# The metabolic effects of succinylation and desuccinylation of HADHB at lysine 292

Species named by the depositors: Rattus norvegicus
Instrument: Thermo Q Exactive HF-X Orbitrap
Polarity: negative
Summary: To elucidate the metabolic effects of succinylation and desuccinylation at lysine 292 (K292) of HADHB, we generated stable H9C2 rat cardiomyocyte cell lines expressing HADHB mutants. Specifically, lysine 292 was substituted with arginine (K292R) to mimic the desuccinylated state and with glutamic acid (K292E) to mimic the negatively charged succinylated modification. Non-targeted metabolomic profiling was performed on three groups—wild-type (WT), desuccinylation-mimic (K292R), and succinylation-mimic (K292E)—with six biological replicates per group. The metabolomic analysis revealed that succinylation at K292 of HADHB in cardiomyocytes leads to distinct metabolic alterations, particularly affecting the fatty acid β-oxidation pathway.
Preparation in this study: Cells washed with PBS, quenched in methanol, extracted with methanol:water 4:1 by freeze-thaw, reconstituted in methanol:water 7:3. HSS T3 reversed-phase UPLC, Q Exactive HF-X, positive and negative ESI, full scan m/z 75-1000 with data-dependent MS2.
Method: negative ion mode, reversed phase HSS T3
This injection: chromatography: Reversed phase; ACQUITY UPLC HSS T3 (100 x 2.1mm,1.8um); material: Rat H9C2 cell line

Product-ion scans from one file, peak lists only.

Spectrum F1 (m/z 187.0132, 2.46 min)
minor (up to 10%): m/z 59.0126, 89.0230, 97.0644, 125.0594, 127.8721, 128.0347, 130.0585, 142.8930, 144.0443
intermediate (10 to 40%): m/z 74.9607, 78.9576, 96.9681
dominant (over 40%): m/z 125.0955, 129.0548

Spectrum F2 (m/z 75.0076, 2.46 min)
minor (up to 10%): m/z 57.9924, 72.9918
dominant (over 40%): m/z 75.0075

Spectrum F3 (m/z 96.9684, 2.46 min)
intermediate (10 to 40%): m/z 96.9681
dominant (over 40%): m/z 78.9577

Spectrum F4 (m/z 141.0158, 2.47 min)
dominant (over 40%): m/z 59.0127

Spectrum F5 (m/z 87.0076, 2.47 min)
minor (up to 10%): m/z 59.0127, 60.9545
dominant (over 40%): m/z 87.0074

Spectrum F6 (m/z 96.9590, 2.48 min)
intermediate (10 to 40%): m/z 96.9589
dominant (over 40%): m/z 78.9577

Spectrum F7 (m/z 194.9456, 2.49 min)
minor (up to 10%): m/z 87.0405, 89.0538, 90.0262, 158.9250, 176.9350
intermediate (10 to 40%): m/z 78.9577, 88.0137, 88.0474, 89.0203, 112.0137, 113.0195, 114.0259, 160.8413
dominant (over 40%): m/z 96.9681

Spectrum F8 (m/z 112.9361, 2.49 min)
minor (up to 10%): m/z 57.0335, 69.0331
intermediate (10 to 40%): m/z 79.9561, 85.0284
dominant (over 40%): m/z 68.9944, 112.9358

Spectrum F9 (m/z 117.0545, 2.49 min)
minor (up to 10%): m/z 71.0492, 100.9244, 117.0546
dominant (over 40%): m/z 99.9248

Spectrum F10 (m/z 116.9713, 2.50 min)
minor (up to 10%): m/z 71.0492, 100.9252
dominant (over 40%): m/z 99.9247

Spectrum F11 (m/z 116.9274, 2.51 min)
minor (up to 10%): m/z 71.0492, 100.9252
intermediate (10 to 40%): m/z 99.9248
dominant (over 40%): m/z 116.9270

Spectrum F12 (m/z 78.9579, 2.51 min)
dominant (over 40%): m/z 78.9577

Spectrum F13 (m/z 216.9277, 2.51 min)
minor (up to 10%): m/z 74.0235, 137.0233, 174.9904, 198.9160
intermediate (10 to 40%): m/z 59.0127, 96.9589
dominant (over 40%): m/z 78.9577, 96.9681

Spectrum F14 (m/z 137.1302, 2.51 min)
minor (up to 10%): m/z 59.0127, 91.0414, 94.0281, 94.0359, 95.0245, 99.9246, 109.0286, 110.0234, 123.0320
intermediate (10 to 40%): m/z 78.9578, 93.0339, 108.0207
dominant (over 40%): m/z 137.1303

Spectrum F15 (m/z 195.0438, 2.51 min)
minor (up to 10%): m/z 87.0406, 89.0539, 90.0264, 176.9353, 195.0434
intermediate (10 to 40%): m/z 78.9578, 88.0137, 88.0474, 89.0204, 112.0138, 113.0196, 114.0260, 160.8415
dominant (over 40%): m/z 96.9682

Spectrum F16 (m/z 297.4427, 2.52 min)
minor (up to 10%): m/z 116.9272, 129.0546, 230.8565, 237.0912, 247.8579, 271.8575, 272.8667, 292.8106
intermediate (10 to 40%): m/z 59.0127, 96.9681, 111.0189
dominant (over 40%): m/z 78.9578

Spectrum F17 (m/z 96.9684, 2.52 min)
intermediate (10 to 40%): m/z 96.9681
dominant (over 40%): m/z 78.9577

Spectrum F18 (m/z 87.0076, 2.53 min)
minor (up to 10%): m/z 56.0662, 59.0127
dominant (over 40%): m/z 87.0074

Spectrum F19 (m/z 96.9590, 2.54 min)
intermediate (10 to 40%): m/z 96.9589
dominant (over 40%): m/z 78.9577

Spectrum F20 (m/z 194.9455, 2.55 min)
minor (up to 10%): m/z 87.0406, 89.0538, 90.0263, 158.9250, 176.9350
intermediate (10 to 40%): m/z 78.9577, 88.0137, 88.0474, 89.0203, 112.0138, 113.0196, 114.0259
dominant (over 40%): m/z 96.9681, 160.8414

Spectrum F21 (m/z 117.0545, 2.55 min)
minor (up to 10%): m/z 71.0493, 100.9252, 117.0541
dominant (over 40%): m/z 99.9247

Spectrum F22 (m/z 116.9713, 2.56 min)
minor (up to 10%): m/z 100.9245
dominant (over 40%): m/z 99.9249

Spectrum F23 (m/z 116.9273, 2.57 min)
minor (up to 10%): m/z 71.0492, 100.9244
intermediate (10 to 40%): m/z 99.9248
dominant (over 40%): m/z 116.9270

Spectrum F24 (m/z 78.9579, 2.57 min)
dominant (over 40%): m/z 78.9577

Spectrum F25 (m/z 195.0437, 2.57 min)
minor (up to 10%): m/z 87.0406, 89.0538, 90.0263, 176.9351, 195.0432
intermediate (10 to 40%): m/z 78.9577, 88.0137, 88.0473, 89.0203, 112.0138, 113.0196, 114.0259
dominant (over 40%): m/z 96.9681, 160.8414

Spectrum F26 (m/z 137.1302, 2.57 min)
minor (up to 10%): m/z 59.0127, 81.0329, 91.0414, 94.0291, 94.0369, 99.9248, 100.9241, 109.0280, 110.0234, 123.0305
intermediate (10 to 40%): m/z 78.9578, 93.0338, 108.0207
dominant (over 40%): m/z 137.1302

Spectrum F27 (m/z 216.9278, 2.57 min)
minor (up to 10%): m/z 137.0233, 174.9904, 198.9158, 199.8497
intermediate (10 to 40%): m/z 59.0127, 96.9589
dominant (over 40%): m/z 78.9577, 96.9681

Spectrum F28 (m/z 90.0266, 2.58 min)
intermediate (10 to 40%): m/z 59.0128, 71.0125, 87.0074
dominant (over 40%): m/z 90.0269

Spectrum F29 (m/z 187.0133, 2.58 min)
minor (up to 10%): m/z 59.0125, 89.0230, 97.0645, 125.0594, 127.8719, 128.0345, 130.0586
intermediate (10 to 40%): m/z 74.9606, 78.9576, 96.9680, 142.8927
dominant (over 40%): m/z 125.0954, 129.0547

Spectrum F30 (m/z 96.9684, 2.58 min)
intermediate (10 to 40%): m/z 96.9681
dominant (over 40%): m/z 78.9577

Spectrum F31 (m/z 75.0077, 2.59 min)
minor (up to 10%): m/z 57.9924, 72.9918
dominant (over 40%): m/z 75.0075

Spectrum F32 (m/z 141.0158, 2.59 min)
dominant (over 40%): m/z 59.0127

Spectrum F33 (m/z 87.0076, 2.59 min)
minor (up to 10%): m/z 59.0127, 64.9667, 66.9293
dominant (over 40%): m/z 87.0074

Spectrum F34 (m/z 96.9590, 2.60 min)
intermediate (10 to 40%): m/z 96.9589
dominant (over 40%): m/z 78.9577

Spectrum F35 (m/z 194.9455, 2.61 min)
minor (up to 10%): m/z 87.0405, 89.0538, 90.0262, 158.9252, 176.9349
intermediate (10 to 40%): m/z 78.9577, 88.0137, 88.0473, 89.0203, 112.0137, 113.0195, 114.0259
dominant (over 40%): m/z 96.9681, 160.8413

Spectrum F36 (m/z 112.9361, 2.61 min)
minor (up to 10%): m/z 57.0335, 69.0332
intermediate (10 to 40%): m/z 79.9560, 85.0283
dominant (over 40%): m/z 68.9944, 112.9357

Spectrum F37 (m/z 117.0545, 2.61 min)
minor (up to 10%): m/z 71.0492, 100.9252
dominant (over 40%): m/z 99.9248

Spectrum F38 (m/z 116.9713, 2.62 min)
minor (up to 10%): m/z 71.0491, 100.9252
dominant (over 40%): m/z 99.9247

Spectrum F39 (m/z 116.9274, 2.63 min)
minor (up to 10%): m/z 100.9253
intermediate (10 to 40%): m/z 99.9248
dominant (over 40%): m/z 116.9271

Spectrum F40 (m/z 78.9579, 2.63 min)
dominant (over 40%): m/z 78.9577

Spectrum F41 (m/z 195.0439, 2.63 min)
minor (up to 10%): m/z 87.0405, 89.0538, 90.0264, 176.9351, 195.0433
intermediate (10 to 40%): m/z 78.9577, 88.0137, 88.0474, 89.0203, 112.0138, 113.0196, 114.0260
dominant (over 40%): m/z 96.9681, 160.8414

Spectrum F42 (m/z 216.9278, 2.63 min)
minor (up to 10%): m/z 137.0232, 174.9926, 198.9159, 199.8500
intermediate (10 to 40%): m/z 59.0127, 96.9589
dominant (over 40%): m/z 78.9577, 96.9681

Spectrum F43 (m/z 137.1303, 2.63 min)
minor (up to 10%): m/z 91.0414, 94.0291, 94.0369, 95.0494, 99.9247, 100.9252, 109.0281, 110.0234, 123.0309
intermediate (10 to 40%): m/z 78.9578, 93.0338, 108.0207
dominant (over 40%): m/z 137.1303

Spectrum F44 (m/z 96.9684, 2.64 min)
intermediate (10 to 40%): m/z 96.9681
dominant (over 40%): m/z 78.9577

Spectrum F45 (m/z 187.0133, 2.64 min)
minor (up to 10%): m/z 59.0126, 96.9680, 97.0645, 127.8720, 130.0583, 142.8926
intermediate (10 to 40%): m/z 74.9606, 78.9576, 125.0953
dominant (over 40%): m/z 129.0546

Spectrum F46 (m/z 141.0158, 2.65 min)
dominant (over 40%): m/z 59.0128

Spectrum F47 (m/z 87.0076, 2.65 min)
minor (up to 10%): m/z 59.0127, 59.9549
dominant (over 40%): m/z 87.0074

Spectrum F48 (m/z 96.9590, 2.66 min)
intermediate (10 to 40%): m/z 96.9589
dominant (over 40%): m/z 78.9577

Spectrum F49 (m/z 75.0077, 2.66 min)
minor (up to 10%): m/z 57.9924, 72.9918
dominant (over 40%): m/z 75.0075

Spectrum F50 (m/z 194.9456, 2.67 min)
minor (up to 10%): m/z 87.0405, 89.0537, 90.0261, 158.9249, 176.9347
intermediate (10 to 40%): m/z 78.9576, 88.0136, 88.0473, 89.0202, 112.0137, 113.0194, 114.0258, 160.8412
dominant (over 40%): m/z 96.9680

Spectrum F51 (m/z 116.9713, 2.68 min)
minor (up to 10%): m/z 100.9252
dominant (over 40%): m/z 99.9248

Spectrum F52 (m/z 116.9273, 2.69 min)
minor (up to 10%): m/z 100.9253
intermediate (10 to 40%): m/z 99.9248
dominant (over 40%): m/z 116.9270

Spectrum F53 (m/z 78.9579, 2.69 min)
dominant (over 40%): m/z 78.9577

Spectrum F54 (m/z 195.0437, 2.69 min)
minor (up to 10%): m/z 79.9560, 87.0405, 89.0538, 90.0263, 176.9349, 195.0431
intermediate (10 to 40%): m/z 78.9577, 88.0137, 88.0473, 89.0203, 112.0137, 114.0259, 160.8413
dominant (over 40%): m/z 96.9681

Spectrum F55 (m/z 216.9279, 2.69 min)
minor (up to 10%): m/z 174.9926, 198.9160, 199.8497
intermediate (10 to 40%): m/z 59.0127, 96.9589
dominant (over 40%): m/z 78.9577, 96.9681

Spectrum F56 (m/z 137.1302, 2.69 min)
minor (up to 10%): m/z 91.0414, 94.0281, 94.0369, 99.9249, 109.0280, 110.0234, 123.0308
intermediate (10 to 40%): m/z 78.9578, 93.0338, 108.0207
dominant (over 40%): m/z 137.1303

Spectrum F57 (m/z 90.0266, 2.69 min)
intermediate (10 to 40%): m/z 59.0128, 71.0125, 87.0075
dominant (over 40%): m/z 90.0269

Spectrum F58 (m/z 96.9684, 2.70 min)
intermediate (10 to 40%): m/z 96.9681
dominant (over 40%): m/z 78.9577

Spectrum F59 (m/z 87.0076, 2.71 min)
minor (up to 10%): m/z 59.0127, 71.0132
dominant (over 40%): m/z 87.0074

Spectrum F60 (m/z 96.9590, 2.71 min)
intermediate (10 to 40%): m/z 96.9589
dominant (over 40%): m/z 78.9577
